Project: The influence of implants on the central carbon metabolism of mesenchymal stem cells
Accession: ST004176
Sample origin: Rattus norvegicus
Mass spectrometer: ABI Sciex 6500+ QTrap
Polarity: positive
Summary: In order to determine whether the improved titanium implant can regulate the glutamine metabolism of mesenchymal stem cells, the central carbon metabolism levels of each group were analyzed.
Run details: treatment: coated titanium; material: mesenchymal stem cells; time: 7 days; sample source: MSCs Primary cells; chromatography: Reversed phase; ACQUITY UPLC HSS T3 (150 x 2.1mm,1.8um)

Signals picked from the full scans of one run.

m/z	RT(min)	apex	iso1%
238.300	0.33	4.3e3	-
238.300	0.38	3.3e3	-
238.300	0.45	1.7e3	-
238.300	0.63	9.3e3	-
238.300	0.80	1.1e4	-
238.300	1.14	5.0e3	-
238.300	1.42	1.4e4	-
238.300	1.75	3.0e3	-
238.300	2.07	1.3e3	-
238.300	2.87	1.7e3	-
238.300	3.12	1.7e3	-
238.300	3.89	2.0e3	-
238.300	4.00	2.7e3	-
238.300	4.35	2.3e3	-
238.300	4.56	1.7e4	-
238.300	5.04	2.0e3	-
238.300	5.28	1.0e3	-
238.300	5.83	1.7e4	-
238.300	6.06	9.3e3	-
238.300	6.43	2.7e6	-
238.300	6.94	2.3e5	-
238.300	7.36	8.3e3	-
238.300	7.54	3.7e3	-
238.300	7.59	1.0e4	-
238.300	8.02	7.3e3	-
238.300	8.43	2.3e3	-
238.300	8.81	2.3e3	-
238.300	8.92	1.1e4	-
238.300	9.04	6.7e3	-
238.300	9.29	2.7e3	-
238.300	9.39	5.7e3	-
238.300	9.70	5.3e3	-
238.300	10.09	7.7e3	-
238.300	10.26	3.3e3	-
238.300	10.38	6.3e3	-
238.300	10.55	3.0e3	-
238.300	10.68	3.7e3	-
238.300	11.01	4.7e3	-
238.300	11.21	4.7e3	-
238.300	11.29	6.0e3	-
238.300	11.48	7.3e3	-
238.300	11.67	3.0e3	-
238.300	11.88	3.0e3	-
238.300	12.01	3.3e3	-
238.300	12.26	5.3e3	-
238.300	12.60	4.7e3	-
238.300	12.77	2.3e3	-
238.300	12.94	5.0e3	-
238.300	13.06	5.3e3	-
238.300	13.20	5.0e3	-
238.300	13.31	5.0e3	-
238.300	13.46	7.0e3	-
238.300	13.64	7.0e3	-
238.300	13.74	7.3e3	-
238.300	13.96	2.4e4	-
238.300	14.46	8.6e4	-
238.300	14.73	8.7e3	-
238.300	14.84	4.0e3	-
238.300	15.01	5.0e3	-
238.300	15.14	6.7e3	-
238.300	15.33	7.0e3	-
238.300	15.57	5.3e3	-
238.300	15.66	6.0e3	-
238.300	15.81	4.3e3	-
238.300	16.01	5.7e3	-
238.300	16.46	3.0e3	-
238.300	16.53	5.7e3	-
238.300	16.67	3.7e3	-
238.300	16.80	2.7e3	-
238.300	16.97	5.0e3	-
238.300	17.14	3.7e3	-
238.300	17.32	3.7e3	-
238.300	17.46	4.3e3	-
238.300	17.50	4.3e3	-
238.300	17.65	4.3e3	-
238.300	17.80	2.3e3	-
238.300	17.91	4.7e3	-
238.300	18.07	3.3e3	-
238.300	18.28	4.0e3	-
238.300	18.46	3.7e3	-
238.300	18.66	4.0e3	-
238.300	18.93	4.3e3	-
238.300	19.11	3.7e3	-
238.300	19.41	3.7e3	-
238.300	19.68	6.0e3	-
238.300	20.09	7.7e3	-
238.300	20.26	2.0e3	-
238.300	20.32	3.0e3	-
238.300	20.47	2.7e3	-
238.300	20.57	2.3e3	-
238.300	20.75	5.0e3	-
238.300	20.85	4.3e3	-
238.300	21.06	7.7e3	-
238.300	21.28	6.7e3	-
238.300	21.35	1.3e4	-
238.300	21.68	3.3e3	-
238.300	21.79	6.7e3	-
